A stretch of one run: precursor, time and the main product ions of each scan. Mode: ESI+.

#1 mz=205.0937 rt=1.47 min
x 91.054 y 19,
x 103.050 y 11,
x 106.065 y 5,
x 115.051 y 74,
x 116.060 y 25,
x 117.060 y 27,
x 118.063 y 78,
x 119.066 y 9,
x 120.075 y 7,
x 130.068 y 27,
x 132.079 y 50,
x 133.086 y 5,
x 142.065 y 11,
x 143.073 y 62,
x 144.080 y 36,
x 146.058 y 100,
x 147.056 y 20,
x 148.067 y 7,
x 159.091 y 23,
x 160.072 y 10,
x 170.061 y 20,
x 188.071 y 10

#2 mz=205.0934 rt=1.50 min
x 74.024 y 6,
x 91.054 y 14,
x 92.054 y 10,
x 102.047 y 6,
x 115.053 y 29,
x 116.058 y 9,
x 117.058 y 45,
x 118.067 y 39,
x 130.069 y 8,
x 131.070 y 13,
x 132.080 y 10,
x 142.065 y 19,
x 143.072 y 36,
x 144.080 y 39,
x 145.088 y 6,
x 146.059 y 100,
x 156.068 y 6,
x 159.090 y 32,
x 160.087 y 9,
x 171.055 y 6,
x 188.070 y 23,
x 202.973 y 6

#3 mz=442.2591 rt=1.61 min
x 86.098 y 5,
x 101.071 y 5,
x 140.069 y 5,
x 147.077 y 6,
x 173.137 y 9,
x 183.141 y 5,
x 185.165 y 10,
x 202.120 y 5,
x 211.145 y 17,
x 213.090 y 14,
x 215.137 y 10,
x 227.092 y 7,
x 230.113 y 100,
x 244.126 y 6,
x 249.114 y 5,
x 305.020 y 5,
x 326.043 y 7,
x 360.118 y 5,
x 398.236 y 5,
x 412.092 y 5,
x 414.308 y 5,
x 415.074 y 6

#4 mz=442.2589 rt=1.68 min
x 70.063 y 6,
x 86.096 y 5,
x 133.060 y 7,
x 147.077 y 9,
x 148.106 y 5,
x 185.167 y 15,
x 213.089 y 22,
x 230.115 y 100,
x 231.116 y 12,
x 244.126 y 13

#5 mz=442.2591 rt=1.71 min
x 70.066 y 12,
x 86.096 y 12,
x 133.059 y 7,
x 185.163 y 13,
x 213.087 y 18,
x 230.112 y 100,
x 231.116 y 10,
x 244.131 y 9

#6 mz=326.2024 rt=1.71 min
x 70.067 y 8,
x 85.062 y 5,
x 86.094 y 11,
x 98.061 y 9,
x 102.099 y 6,
x 116.070 y 10,
x 146.010 y 4,
x 152.072 y 7,
x 160.091 y 6,
x 166.065 y 5,
x 179.083 y 4,
x 183.146 y 9,
x 190.029 y 9,
x 192.027 y 5,
x 209.093 y 5,
x 211.142 y 6,
x 213.120 y 100,
x 214.124 y 10,
x 222.082 y 5,
x 227.107 y 6,
x 229.148 y 10,
x 247.055 y 5

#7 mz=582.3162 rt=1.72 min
x 116.072 y 9,
x 129.103 y 65,
x 130.099 y 9,
x 190.080 y 10,
x 202.120 y 10,
x 213.126 y 12,
x 215.139 y 100,
x 216.142 y 18,
x 223.081 y 9,
x 226.126 y 9,
x 239.150 y 9,
x 240.132 y 73,
x 268.136 y 9,
x 285.064 y 9,
x 343.237 y 20,
x 350.172 y 20,
x 351.166 y 45,
x 368.189 y 16,
x 465.245 y 10,
x 536.325 y 10,
x 546.313 y 9,
x 582.325 y 38

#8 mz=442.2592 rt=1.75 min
x 86.097 y 6,
x 130.056 y 5,
x 147.073 y 10,
x 173.128 y 10,
x 185.165 y 10,
x 213.090 y 17,
x 230.114 y 100,
x 244.128 y 38,
x 245.133 y 4

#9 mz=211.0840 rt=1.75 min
x 98.057 y 4,
x 142.054 y 5,
x 167.057 y 5,
x 168.067 y 100,
x 169.072 y 11,
x 181.078 y 10,
x 182.087 y 7,
x 183.091 y 40,
x 196.062 y 35,
x 197.068 y 20,
x 211.085 y 88

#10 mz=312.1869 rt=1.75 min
x 70.066 y 14,
x 72.082 y 5,
x 98.057 y 5,
x 120.082 y 5,
x 136.059 y 4,
x 152.049 y 5,
x 166.041 y 5,
x 169.127 y 7,
x 197.122 y 6,
x 206.045 y 5,
x 209.130 y 5,
x 213.116 y 100,
x 214.119 y 11,
x 218.101 y 5,
x 245.156 y 5,
x 282.016 y 5,
x 287.069 y 4,
x 303.153 y 5

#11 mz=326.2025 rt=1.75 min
x 70.062 y 10,
x 86.106 y 4,
x 99.075 y 6,
x 104.053 y 6,
x 116.068 y 9,
x 125.071 y 5,
x 130.045 y 6,
x 152.049 y 6,
x 166.049 y 7,
x 177.059 y 6,
x 181.085 y 5,
x 183.140 y 15,
x 191.031 y 5,
x 205.113 y 5,
x 211.136 y 5,
x 213.119 y 100,
x 214.123 y 21,
x 215.118 y 4,
x 229.151 y 12,
x 231.043 y 6,
x 270.123 y 5,
x 324.262 y 6

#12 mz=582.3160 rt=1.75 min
x 84.082 y 13,
x 129.100 y 100,
x 186.081 y 8,
x 205.076 y 7,
x 212.093 y 8,
x 215.133 y 42,
x 216.142 y 8,
x 223.070 y 9,
x 226.155 y 7,
x 239.143 y 8,
x 240.117 y 9,
x 244.124 y 10,
x 337.104 y 8,
x 343.235 y 17,
x 344.222 y 7,
x 368.184 y 15,
x 424.174 y 12,
x 465.251 y 15,
x 466.238 y 11,
x 525.231 y 9,
x 536.301 y 22,
x 582.312 y 15

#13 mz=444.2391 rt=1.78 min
x 70.068 y 5,
x 86.096 y 10,
x 130.049 y 5,
x 147.075 y 41,
x 169.132 y 7,
x 173.127 y 11,
x 185.162 y 7,
x 197.122 y 4,
x 213.086 y 20,
x 227.101 y 13,
x 230.113 y 85,
x 231.109 y 6,
x 244.128 y 100,
x 245.127 y 6

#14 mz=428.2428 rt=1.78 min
x 70.065 y 24,
x 71.071 y 8,
x 84.077 y 10,
x 86.094 y 8,
x 117.069 y 8,
x 147.076 y 58,
x 147.169 y 6,
x 155.122 y 9,
x 183.150 y 11,
x 185.130 y 7,
x 197.134 y 13,
x 198.117 y 7,
x 201.097 y 7,
x 211.098 y 8,
x 218.120 y 9,
x 227.100 y 44,
x 240.122 y 6,
x 244.126 y 100,
x 245.139 y 13,
x 246.135 y 7,
x 249.124 y 8,
x 312.198 y 8

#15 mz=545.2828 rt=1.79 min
x 84.042 y 8,
x 119.080 y 9,
x 181.094 y 7,
x 195.076 y 7,
x 202.119 y 9,
x 203.105 y 18,
x 212.103 y 12,
x 215.139 y 100,
x 216.143 y 8,
x 230.110 y 42,
x 231.106 y 11,
x 235.088 y 17,
x 239.086 y 8,
x 245.077 y 8,
x 264.132 y 9,
x 298.175 y 7,
x 303.167 y 10,
x 331.162 y 23,
x 332.146 y 18,
x 394.163 y 7,
x 425.173 y 8,
x 431.161 y 7

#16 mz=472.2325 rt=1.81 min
x 84.044 y 13,
x 102.056 y 16,
x 180.112 y 34,
x 181.097 y 69,
x 183.108 y 45,
x 197.122 y 11,
x 198.120 y 8,
x 199.106 y 19,
x 207.098 y 10,
x 208.106 y 100,
x 209.094 y 42,
x 211.130 y 8,
x 227.102 y 23,
x 229.116 y 33,
x 230.117 y 13,
x 321.399 y 8,
x 337.152 y 18,
x 338.131 y 16,
x 344.178 y 12,
x 355.169 y 24,
x 454.225 y 60,
x 455.228 y 16

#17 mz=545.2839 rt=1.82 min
x 74.059 y 6,
x 119.082 y 13,
x 175.063 y 7,
x 185.101 y 7,
x 195.076 y 13,
x 199.101 y 18,
x 202.115 y 9,
x 203.106 y 10,
x 212.093 y 8,
x 213.088 y 11,
x 215.138 y 100,
x 230.111 y 71,
x 231.113 y 8,
x 235.081 y 8,
x 286.138 y 7,
x 287.136 y 11,
x 298.172 y 8,
x 308.123 y 7,
x 316.189 y 15,
x 331.172 y 7,
x 332.144 y 8,
x 368.452 y 7

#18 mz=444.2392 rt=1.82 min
x 86.094 y 31,
x 87.096 y 5,
x 116.075 y 5,
x 133.060 y 5,
x 140.065 y 5,
x 147.075 y 29,
x 151.084 y 5,
x 173.126 y 16,
x 197.126 y 11,
x 203.100 y 7,
x 213.092 y 16,
x 214.090 y 7,
x 214.157 y 5,
x 227.103 y 21,
x 228.101 y 5,
x 230.113 y 100,
x 231.108 y 6,
x 244.130 y 90,
x 245.131 y 15,
x 246.135 y 9,
x 278.952 y 5,
x 326.182 y 7

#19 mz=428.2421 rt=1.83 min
x 70.064 y 33,
x 86.094 y 9,
x 126.092 y 10,
x 130.052 y 15,
x 147.079 y 12,
x 155.122 y 8,
x 157.137 y 8,
x 181.102 y 9,
x 203.104 y 10,
x 215.146 y 10,
x 216.109 y 9,
x 217.120 y 27,
x 225.114 y 9,
x 226.058 y 8,
x 227.100 y 18,
x 229.158 y 9,
x 233.131 y 9,
x 244.130 y 100,
x 270.154 y 9,
x 307.117 y 8,
x 314.169 y 19,
x 318.139 y 10

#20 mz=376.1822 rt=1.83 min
x 86.098 y 10,
x 125.071 y 18,
x 126.083 y 11,
x 133.027 y 12,
x 141.063 y 12,
x 144.084 y 12,
x 153.101 y 20,
x 154.099 y 13,
x 155.092 y 12,
x 156.084 y 10,
x 178.121 y 12,
x 181.096 y 21,
x 206.072 y 12,
x 217.077 y 18,
x 229.156 y 24,
x 233.125 y 29,
x 239.140 y 19,
x 281.053 y 12,
x 284.128 y 10,
x 312.188 y 100,
x 313.170 y 20,
x 362.129 y 13

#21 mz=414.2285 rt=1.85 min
x 70.067 y 6,
x 86.096 y 8,
x 130.050 y 13,
x 143.116 y 12,
x 147.076 y 33,
x 213.124 y 28,
x 214.124 y 6,
x 227.099 y 21,
x 244.127 y 100,
x 245.129 y 7

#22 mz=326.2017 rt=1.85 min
x 70.064 y 29,
x 86.100 y 14,
x 98.063 y 9,
x 116.068 y 10,
x 131.094 y 8,
x 148.052 y 7,
x 168.150 y 8,
x 180.049 y 7,
x 183.144 y 15,
x 190.032 y 14,
x 192.065 y 8,
x 198.117 y 13,
x 208.109 y 7,
x 211.140 y 11,
x 213.123 y 100,
x 214.119 y 7,
x 215.147 y 12,
x 221.001 y 10,
x 229.159 y 27,
x 252.942 y 7,
x 285.139 y 8,
x 302.898 y 7

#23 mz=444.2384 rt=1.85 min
x 86.100 y 6,
x 129.095 y 6,
x 147.073 y 26,
x 167.077 y 6,
x 169.127 y 5,
x 173.128 y 23,
x 185.165 y 10,
x 191.110 y 6,
x 199.104 y 6,
x 201.134 y 6,
x 213.117 y 11,
x 223.072 y 6,
x 227.106 y 20,
x 230.112 y 64,
x 231.096 y 17,
x 244.127 y 100,
x 245.125 y 19,
x 253.124 y 6,
x 263.102 y 10,
x 315.145 y 6,
x 378.182 y 6,
x 398.148 y 7

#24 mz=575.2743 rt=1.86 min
x 120.079 y 18,
x 194.127 y 14,
x 195.112 y 20,
x 198.126 y 21,
x 200.123 y 12,
x 211.182 y 13,
x 217.133 y 100,
x 226.120 y 15,
x 234.112 y 21,
x 244.123 y 20,
x 245.126 y 98,
x 246.129 y 22,
x 270.092 y 20,
x 307.117 y 14,
x 314.143 y 26,
x 323.184 y 16,
x 331.157 y 41,
x 332.161 y 13,
x 351.152 y 15,
x 428.216 y 100,
x 429.217 y 26,
x 430.209 y 13

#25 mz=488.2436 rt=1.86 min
x 70.065 y 14,
x 86.096 y 11,
x 98.057 y 11,
x 130.045 y 15,
x 147.075 y 46,
x 182.045 y 49,
x 189.133 y 14,
x 217.131 y 49,
x 218.143 y 15,
x 226.115 y 25,
x 227.103 y 13,
x 229.152 y 100,
x 241.071 y 12,
x 244.128 y 82,
x 245.130 y 46,
x 258.108 y 12,
x 282.166 y 12,
x 341.180 y 83,
x 345.169 y 12,
x 356.138 y 15,
x 373.166 y 14,
x 374.168 y 15

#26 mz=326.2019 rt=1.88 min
x 70.066 y 11,
x 84.083 y 5,
x 86.098 y 21,
x 88.039 y 5,
x 107.065 y 5,
x 110.067 y 5,
x 116.071 y 33,
x 125.106 y 7,
x 151.147 y 5,
x 155.042 y 6,
x 167.113 y 5,
x 172.052 y 9,
x 183.141 y 16,
x 190.028 y 7,
x 204.082 y 6,
x 213.122 y 100,
x 214.127 y 7,
x 230.153 y 6,
x 231.063 y 6,
x 254.166 y 5,
x 267.083 y 6,
x 277.156 y 7

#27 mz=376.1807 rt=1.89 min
x 71.065 y 11,
x 84.042 y 11,
x 85.039 y 12,
x 116.068 y 30,
x 117.070 y 12,
x 125.064 y 19,
x 136.075 y 100,
x 143.076 y 11,
x 155.084 y 20,
x 165.073 y 17,
x 181.100 y 14,
x 197.129 y 15,
x 211.933 y 12,
x 216.101 y 14,
x 229.154 y 27,
x 233.125 y 43,
x 239.138 y 18,
x 279.140 y 12,
x 280.124 y 16,
x 294.179 y 12,
x 296.103 y 13,
x 312.194 y 35

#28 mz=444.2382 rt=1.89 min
x 86.096 y 11,
x 130.048 y 15,
x 133.060 y 9,
x 140.073 y 8,
x 147.075 y 36,
x 148.077 y 10,
x 149.085 y 7,
x 173.128 y 30,
x 184.152 y 7,
x 185.155 y 6,
x 197.125 y 9,
x 227.107 y 24,
x 228.122 y 7,
x 230.115 y 29,
x 231.102 y 22,
x 241.150 y 10,
x 244.128 y 100,
x 245.130 y 24,
x 249.084 y 7,
x 263.114 y 7,
x 275.207 y 6,
x 300.153 y 7

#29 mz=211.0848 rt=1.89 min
x 70.064 y 6,
x 83.984 y 5,
x 102.028 y 5,
x 114.055 y 6,
x 116.065 y 4,
x 117.056 y 4,
x 136.036 y 5,
x 138.129 y 5,
x 147.060 y 4,
x 153.057 y 4,
x 155.162 y 4,
x 168.068 y 90,
x 169.068 y 24,
x 182.084 y 10,
x 183.086 y 29,
x 184.095 y 5,
x 185.090 y 5,
x 196.063 y 28,
x 197.065 y 15,
x 211.088 y 100

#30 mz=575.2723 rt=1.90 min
x 70.062 y 19,
x 120.082 y 32,
x 185.165 y 15,
x 191.075 y 11,
x 198.119 y 18,
x 216.092 y 12,
x 217.128 y 81,
x 218.133 y 16,
x 226.118 y 41,
x 234.112 y 20,
x 235.111 y 14,
x 244.128 y 30,
x 245.126 y 100,
x 252.141 y 17,
x 271.098 y 11,
x 313.151 y 14,
x 314.135 y 15,
x 331.158 y 70,
x 332.155 y 12,
x 358.124 y 12,
x 428.211 y 92,
x 429.201 y 15

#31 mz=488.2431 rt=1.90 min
x 70.068 y 9,
x 98.063 y 7,
x 100.036 y 6,
x 102.054 y 13,
x 120.082 y 20,
x 147.070 y 9,
x 159.080 y 7,
x 164.029 y 10,
x 182.043 y 43,
x 186.068 y 8,
x 195.103 y 7,
x 197.132 y 8,
x 201.116 y 7,
x 217.133 y 38,
x 229.154 y 100,
x 230.157 y 22,
x 240.107 y 8,
x 244.128 y 57,
x 245.124 y 34,
x 246.040 y 8,
x 341.183 y 43,
x 417.740 y 8

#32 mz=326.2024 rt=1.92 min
x 70.069 y 9,
x 86.093 y 14,
x 98.058 y 5,
x 116.070 y 7,
x 120.078 y 6,
x 122.095 y 4,
x 140.148 y 5,
x 146.026 y 4,
x 163.032 y 4,
x 172.039 y 5,
x 178.104 y 6,
x 183.146 y 5,
x 191.038 y 10,
x 192.125 y 4,
x 211.135 y 4,
x 213.124 y 100,
x 214.124 y 11,
x 224.005 y 4,
x 229.153 y 7,
x 230.162 y 5,
x 314.172 y 4

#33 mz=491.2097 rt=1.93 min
x 120.080 y 16,
x 121.085 y 7,
x 147.076 y 9,
x 155.050 y 9,
x 171.074 y 19,
x 179.086 y 9,
x 182.047 y 39,
x 199.101 y 9,
x 217.128 y 13,
x 221.060 y 9,
x 229.153 y 100,
x 230.157 y 13,
x 233.069 y 8,
x 244.126 y 14,
x 245.125 y 13,
x 253.114 y 8,
x 263.070 y 13,
x 313.167 y 8,
x 341.176 y 21,
x 342.182 y 23,
x 392.177 y 8,
x 427.222 y 8

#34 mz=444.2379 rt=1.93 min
x 70.066 y 13,
x 97.049 y 9,
x 140.080 y 8,
x 148.075 y 9,
x 173.126 y 28,
x 180.040 y 8,
x 200.122 y 8,
x 201.120 y 9,
x 217.090 y 9,
x 227.104 y 10,
x 230.109 y 30,
x 231.098 y 15,
x 244.127 y 100,
x 245.117 y 15,
x 251.130 y 12,
x 261.126 y 8,
x 263.107 y 12,
x 296.125 y 11,
x 298.102 y 8,
x 333.051 y 11,
x 345.180 y 8,
x 349.135 y 8

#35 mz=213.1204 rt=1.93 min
x 98.056 y 5,
x 105.031 y 5,
x 116.058 y 5,
x 128.046 y 7,
x 137.072 y 6,
x 138.129 y 6,
x 140.058 y 5,
x 146.049 y 6,
x 158.041 y 6,
x 167.094 y 5,
x 168.067 y 94,
x 169.077 y 12,
x 179.060 y 6,
x 181.077 y 6,
x 182.081 y 5,
x 183.089 y 34,
x 184.094 y 7,
x 196.064 y 57,
x 197.067 y 26,
x 211.087 y 100

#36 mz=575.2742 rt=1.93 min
x 120.080 y 43,
x 166.065 y 11,
x 183.150 y 23,
x 195.111 y 25,
x 198.126 y 16,
x 213.118 y 17,
x 216.114 y 14,
x 217.128 y 100,
x 226.114 y 23,
x 227.106 y 16,
x 230.122 y 11,
x 232.113 y 11,
x 245.127 y 38,
x 313.109 y 12,
x 314.136 y 24,
x 323.169 y 20,
x 331.164 y 55,
x 341.201 y 19,
x 342.174 y 12,
x 411.174 y 14,
x 428.207 y 81,
x 429.216 y 16

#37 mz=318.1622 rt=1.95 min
x 70.067 y 10,
x 84.080 y 17,
x 119.071 y 9,
x 120.084 y 15,
x 125.069 y 20,
x 130.069 y 14,
x 135.086 y 8,
x 136.079 y 17,
x 141.070 y 7,
x 147.109 y 37,
x 153.098 y 17,
x 154.105 y 11,
x 160.079 y 7,
x 181.094 y 17,
x 217.132 y 26,
x 226.159 y 13,
x 227.118 y 80,
x 244.163 y 46,
x 245.143 y 8,
x 255.113 y 28,
x 300.169 y 100,
x 301.168 y 19

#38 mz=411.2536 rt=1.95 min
x 70.067 y 4,
x 116.068 y 5,
x 171.148 y 14,
x 213.122 y 100,
x 214.128 y 15,
x 215.128 y 6

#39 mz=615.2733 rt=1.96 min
x 129.096 y 4,
x 150.058 y 8,
x 205.095 y 5,
x 209.091 y 5,
x 212.102 y 4,
x 222.123 y 9,
x 240.131 y 11,
x 241.128 y 5,
x 247.109 y 100,
x 248.112 y 11,
x 249.109 y 6,
x 258.113 y 5,
x 286.134 y 4,
x 351.160 y 13,
x 358.145 y 8,
x 368.156 y 6,
x 369.176 y 15

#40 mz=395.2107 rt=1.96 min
x 70.065 y 19,
x 86.096 y 9,
x 110.070 y 70,
x 126.052 y 8,
x 132.044 y 8,
x 155.096 y 23,
x 181.094 y 8,
x 185.087 y 8,
x 199.109 y 10,
x 211.142 y 8,
x 213.078 y 7,
x 216.120 y 9,
x 217.117 y 32,
x 218.121 y 9,
x 221.102 y 18,
x 249.097 y 21,
x 266.124 y 100,
x 267.126 y 12,
x 276.170 y 13,
x 322.185 y 12,
x 339.197 y 10,
x 345.172 y 14

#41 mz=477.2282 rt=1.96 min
x 74.062 y 5,
x 144.084 y 7,
x 150.051 y 15,
x 151.061 y 43,
x 157.097 y 11,
x 158.102 y 7,
x 168.064 y 16,
x 185.099 y 5,
x 187.104 y 5,
x 200.083 y 5,
x 214.056 y 13,
x 217.121 y 5,
x 229.155 y 100,
x 230.166 y 11,
x 245.080 y 5,
x 249.089 y 9,
x 263.067 y 6,
x 312.185 y 7,
x 334.173 y 5,
x 347.185 y 5,
x 413.219 y 7,
x 418.718 y 5

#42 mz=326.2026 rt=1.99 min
x 70.066 y 24,
x 72.081 y 5,
x 86.097 y 17,
x 98.057 y 5,
x 116.070 y 20,
x 126.058 y 7,
x 181.094 y 4,
x 183.147 y 18,
x 185.163 y 9,
x 213.121 y 100,
x 214.126 y 12,
x 215.135 y 6,
x 229.156 y 13

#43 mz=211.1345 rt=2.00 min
x 69.979 y 4,
x 98.057 y 7,
x 99.069 y 4,
x 103.048 y 6,
x 112.022 y 5,
x 122.053 y 4,
x 138.126 y 5,
x 143.053 y 5,
x 153.065 y 5,
x 154.073 y 8,
x 168.067 y 100,
x 169.069 y 32,
x 177.051 y 7,
x 179.064 y 10,
x 181.081 y 4,
x 183.092 y 32,
x 184.152 y 8,
x 185.070 y 7,
x 196.061 y 55,
x 197.068 y 34

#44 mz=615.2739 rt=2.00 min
x 84.077 y 9,
x 129.105 y 25,
x 167.077 y 11,
x 181.100 y 16,
x 209.085 y 14,
x 210.100 y 9,
x 213.089 y 12,
x 215.147 y 16,
x 229.153 y 24,
x 240.126 y 16,
x 247.108 y 100,
x 257.105 y 8,
x 272.107 y 16,
x 307.117 y 9,
x 329.217 y 9,
x 352.132 y 9,
x 369.176 y 20,
x 376.162 y 20,
x 415.217 y 8,
x 428.083 y 9,
x 477.159 y 8,
x 596.305 y 8

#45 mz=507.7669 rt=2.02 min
x 70.065 y 11,
x 110.072 y 30,
x 181.099 y 11,
x 191.080 y 16,
x 208.107 y 14,
x 209.095 y 15,
x 217.117 y 100,
x 218.122 y 18,
x 235.116 y 11,
x 237.115 y 12,
x 266.123 y 44,
x 296.160 y 10,
x 314.170 y 58,
x 315.171 y 13,
x 328.182 y 14,
x 337.190 y 10,
x 345.168 y 30,
x 346.154 y 24,
x 363.177 y 26,
x 473.228 y 12,
x 474.208 y 31,
x 491.234 y 14

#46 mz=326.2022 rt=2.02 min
x 70.067 y 29,
x 72.082 y 7,
x 84.083 y 7,
x 86.097 y 13,
x 116.069 y 21,
x 139.049 y 6,
x 146.028 y 9,
x 172.041 y 13,
x 174.036 y 10,
x 183.146 y 38,
x 184.141 y 9,
x 190.035 y 8,
x 195.105 y 9,
x 208.112 y 7,
x 211.027 y 7,
x 211.145 y 14,
x 213.121 y 100,
x 214.123 y 8,
x 215.134 y 12,
x 229.152 y 47,
x 241.111 y 7,
x 265.097 y 7

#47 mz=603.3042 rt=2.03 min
x 136.072 y 5,
x 147.073 y 7,
x 159.092 y 5,
x 169.133 y 11,
x 197.127 y 18,
x 227.107 y 6,
x 233.133 y 7,
x 244.128 y 100,
x 261.126 y 6,
x 326.165 y 4,
x 360.191 y 6,
x 407.196 y 7,
x 504.241 y 5,
x 603.310 y 6

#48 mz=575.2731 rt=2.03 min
x 120.081 y 11,
x 121.083 y 13,
x 197.124 y 14,
x 198.123 y 11,
x 215.135 y 25,
x 216.106 y 11,
x 217.133 y 100,
x 218.132 y 19,
x 226.120 y 20,
x 229.148 y 17,
x 231.112 y 12,
x 243.129 y 12,
x 244.131 y 25,
x 245.128 y 37,
x 246.131 y 21,
x 259.068 y 15,
x 331.159 y 34,
x 332.163 y 16,
x 411.200 y 14,
x 428.214 y 50,
x 429.215 y 26,
x 471.233 y 11

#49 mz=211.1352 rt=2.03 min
x 98.063 y 9,
x 154.066 y 18,
x 156.068 y 11,
x 158.065 y 9,
x 168.067 y 100,
x 169.069 y 37,
x 179.062 y 12,
x 182.084 y 9,
x 183.090 y 28,
x 184.081 y 4,
x 192.066 y 9,
x 195.114 y 8,
x 196.060 y 89,
x 197.069 y 88,
x 198.063 y 10,
x 204.064 y 6

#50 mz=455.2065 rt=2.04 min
x 70.067 y 8,
x 71.065 y 5,
x 130.045 y 5,
x 167.079 y 9,
x 169.135 y 13,
x 183.144 y 5,
x 197.126 y 13,
x 213.082 y 7,
x 214.026 y 5,
x 215.139 y 100,
x 216.140 y 8,
x 217.145 y 7,
x 226.126 y 6,
x 245.128 y 6,
x 259.122 y 6,
x 260.201 y 6,
x 276.167 y 5,
x 292.124 y 9,
x 311.141 y 5,
x 326.182 y 5,
x 340.190 y 5,
x 360.191 y 7

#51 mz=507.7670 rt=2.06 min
x 110.070 y 21,
x 155.093 y 22,
x 191.083 y 25,
x 209.094 y 12,
x 217.117 y 100,
x 218.123 y 9,
x 229.151 y 9,
x 235.117 y 13,
x 266.125 y 46,
x 286.141 y 16,
x 302.156 y 10,
x 314.168 y 45,
x 327.163 y 14,
x 345.166 y 21,
x 346.154 y 13,
x 363.170 y 35,
x 446.221 y 17,
x 448.269 y 10,
x 473.223 y 13,
x 474.209 y 33,
x 475.213 y 11,
x 491.230 y 19

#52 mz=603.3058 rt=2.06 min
x 136.074 y 7,
x 147.073 y 12,
x 169.133 y 8,
x 197.128 y 13,
x 227.102 y 4,
x 233.126 y 5,
x 244.128 y 100,
x 245.131 y 10,
x 261.123 y 8,
x 407.191 y 8,
x 504.247 y 5,
x 603.310 y 6

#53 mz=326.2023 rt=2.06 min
x 70.063 y 13,
x 72.079 y 25,
x 86.098 y 8,
x 98.059 y 9,
x 116.072 y 20,
x 172.041 y 13,
x 180.112 y 20,
x 181.094 y 20,
x 183.147 y 100,
x 185.162 y 15,
x 197.131 y 9,
x 207.097 y 16,
x 208.108 y 34,
x 213.122 y 70,
x 215.137 y 36,
x 217.117 y 16,
x 225.143 y 10,
x 229.154 y 98,
x 230.159 y 18,
x 276.173 y 10,
x 321.192 y 11,
x 322.173 y 22

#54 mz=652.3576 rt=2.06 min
x 181.099 y 6,
x 207.101 y 6,
x 208.107 y 15,
x 209.097 y 6,
x 211.142 y 7,
x 217.116 y 25,
x 226.116 y 4,
x 276.170 y 9,
x 296.164 y 5,
x 314.171 y 100,
x 315.175 y 16,
x 321.190 y 5,
x 322.181 y 7,
x 339.202 y 16,
x 419.226 y 5,
x 634.360 y 10

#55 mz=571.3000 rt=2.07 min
x 102.060 y 12,
x 133.057 y 7,
x 185.087 y 10,
x 197.125 y 11,
x 203.110 y 10,
x 213.084 y 12,
x 214.103 y 10,
x 215.136 y 65,
x 216.134 y 9,
x 225.121 y 15,
x 230.113 y 100,
x 231.119 y 12,
x 243.132 y 44,
x 244.139 y 11,
x 245.142 y 12,
x 259.133 y 7,
x 274.138 y 6,
x 284.150 y 7,
x 290.112 y 6,
x 310.074 y 6,
x 324.173 y 7,
x 428.214 y 14

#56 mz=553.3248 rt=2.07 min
x 130.049 y 5,
x 147.071 y 10,
x 169.133 y 7,
x 183.145 y 14,
x 196.070 y 7,
x 211.147 y 30,
x 212.104 y 15,
x 213.128 y 7,
x 215.138 y 7,
x 227.100 y 14,
x 229.150 y 19,
x 235.074 y 9,
x 244.129 y 100,
x 245.125 y 14,
x 261.148 y 5,
x 310.203 y 8,
x 314.173 y 6,
x 325.196 y 6,
x 326.163 y 10,
x 327.164 y 9,
x 440.252 y 6,
x 553.326 y 8

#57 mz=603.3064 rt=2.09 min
x 136.074 y 5,
x 147.076 y 11,
x 169.134 y 7,
x 197.127 y 12,
x 233.129 y 6,
x 244.130 y 100,
x 245.130 y 7,
x 261.123 y 5,
x 360.185 y 4,
x 407.191 y 7,
x 603.313 y 5

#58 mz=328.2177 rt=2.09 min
x 70.064 y 23,
x 72.079 y 6,
x 169.128 y 5,
x 180.108 y 11,
x 181.102 y 5,
x 183.149 y 18,
x 184.150 y 6,
x 197.119 y 5,
x 199.099 y 5,
x 208.108 y 13,
x 213.121 y 16,
x 215.138 y 14,
x 229.152 y 100,
x 230.161 y 8,
x 322.176 y 8

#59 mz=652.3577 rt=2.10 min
x 181.096 y 6,
x 208.106 y 13,
x 211.144 y 7,
x 213.124 y 5,
x 217.117 y 27,
x 226.117 y 5,
x 276.165 y 4,
x 314.171 y 100,
x 315.175 y 9,
x 322.175 y 9,
x 339.200 y 19,
x 340.202 y 4,
x 427.248 y 7,
x 634.356 y 12,
x 635.359 y 6

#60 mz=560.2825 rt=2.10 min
x 203.102 y 27,
x 217.118 y 100,
x 218.121 y 10,
x 231.097 y 40,
x 245.113 y 5,
x 330.199 y 6

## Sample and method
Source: Pseudomonas aeruginosa
MS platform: microTOF LC
Preparation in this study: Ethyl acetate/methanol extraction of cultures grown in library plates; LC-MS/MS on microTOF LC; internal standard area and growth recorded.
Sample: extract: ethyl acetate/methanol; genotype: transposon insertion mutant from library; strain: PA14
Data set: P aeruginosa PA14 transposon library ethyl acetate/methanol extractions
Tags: proteomics
Repository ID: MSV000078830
